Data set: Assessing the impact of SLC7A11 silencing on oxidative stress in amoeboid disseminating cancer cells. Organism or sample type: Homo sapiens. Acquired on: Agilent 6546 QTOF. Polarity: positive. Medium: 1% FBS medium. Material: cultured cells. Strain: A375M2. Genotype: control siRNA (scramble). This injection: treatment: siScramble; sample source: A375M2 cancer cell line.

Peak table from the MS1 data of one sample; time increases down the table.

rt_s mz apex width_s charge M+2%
556 165.054 1.2e4 6 - -
556 456.826 1.0e4 20 - -
556 342.999 1.0e4 14 - -
556 112.978 9.1e3 15 - -
556 107.049 8.2e3 6 - -
556 521.037 8.1e3 4 1 -
556 488.132 7.9e3 5 - -
556 472.161 5.7e3 5 - -
556 328.066 5.4e3 10 - -
557 145.068 2.3e4 11 - -
557 681.170 1.3e4 6 1 -
557 120.080 1.1e4 6 - -
557 846.209 1.0e4 6 - -
557 420.854 8.5e3 20 - -
557 539.983 8.2e3 12 - -
557 150.075 6.8e3 13 - -
557 474.119 6.3e3 11 - -
557 192.033 6.2e3 12 - -
557 700.953 6.0e3 11 - -
557 266.104 6.0e3 13 - -
557 497.115 5.7e3 13 - -
557 557.899 5.7e3 13 - -
557 516.130 5.6e3 4 - -
557 336.055 5.1e3 12 - -
558 144.039 2.3e4 12 - -
558 128.001 1.9e4 16 - -
558 533.938 1.4e4 14 - -
558 668.048 9.7e3 12 - -
558 380.958 9.6e3 14 1 -
558 524.995 8.2e3 12 - -
558 868.679 5.3e3 12 - -
558 509.015 5.2e3 11 - -
559 329.062 2.6e4 11 1 -
559 577.901 2.5e4 13 1 -
559 490.097 2.3e4 12 1 21
559 434.844 1.9e4 66 - -
559 714.942 1.8e4 12 1 -
559 736.921 1.2e4 14 - -
559 610.806 1.1e4 52 - -
559 534.081 8.7e3 9 - -
559 769.829 8.1e3 12 - -
559 786.902 7.5e3 13 - -
559 339.965 6.3e3 13 - -
559 394.852 6.0e3 55 - -
559 616.821 5.6e3 15 - -
559 224.906 5.3e3 18 - -
560 331.086 2.0e4 12 1 -
560 418.878 1.8e4 16 - -
560 599.883 1.6e4 13 - -
560 566.977 1.3e4 15 - -
560 167.059 1.1e4 13 - -
560 588.823 1.0e4 72 - -
560 490.110 8.0e3 12 - -
560 593.864 7.7e3 18 - -
560 1013.225 7.2e3 5 - -
560 409.182 7.2e3 5 - -
560 699.121 7.1e3 6 - -
560 654.768 6.6e3 12 - -
560 764.925 6.3e3 13 - -
560 698.966 6.2e3 13 - -
560 487.044 6.1e3 12 - -
560 775.845 6.1e3 13 - -
560 752.892 6.1e3 12 1 -
560 361.968 6.0e3 12 - -
560 797.825 5.9e3 12 - -
560 752.886 5.9e3 14 1 -
560 934.860 5.8e3 13 - -
560 791.820 5.5e3 8 - -
560 524.018 5.5e3 13 - -
560 747.848 5.2e3 14 - -
561 363.980 2.7e4 14 - -
561 555.918 2.3e4 13 1 10
561 202.924 2.2e4 29 - -
561 265.102 2.1e4 12 - -
561 182.020 2.0e4 15 - -
561 396.896 1.9e4 17 - -
561 407.955 1.7e4 15 - -
561 571.885 1.4e4 13 - -
561 369.041 1.3e4 10 - -
561 632.788 1.2e4 12 - -
561 531.007 1.0e4 10 - -
561 502.036 9.1e3 11 - -
561 299.996 7.6e3 13 - -
561 753.862 7.3e3 15 - -
561 720.949 7.1e3 13 1 -
561 599.388 7.0e3 7 - -
561 381.942 6.9e3 14 - -
561 341.041 6.8e3 11 - -
561 791.809 6.8e3 10 - -
561 551.001 6.3e3 14 - -
561 738.033 5.5e3 10 - -
561 934.871 5.5e3 12 - -
561 462.841 5.5e3 15 - -
561 609.832 5.4e3 17 - -
562 127.065 2.5e4 17 - -
562 363.991 2.3e4 13 - -
562 100.028 1.8e4 14 - -
562 143.996 1.3e4 15 - -
562 440.860 1.1e4 17 - -
562 572.994 9.8e3 13 - -
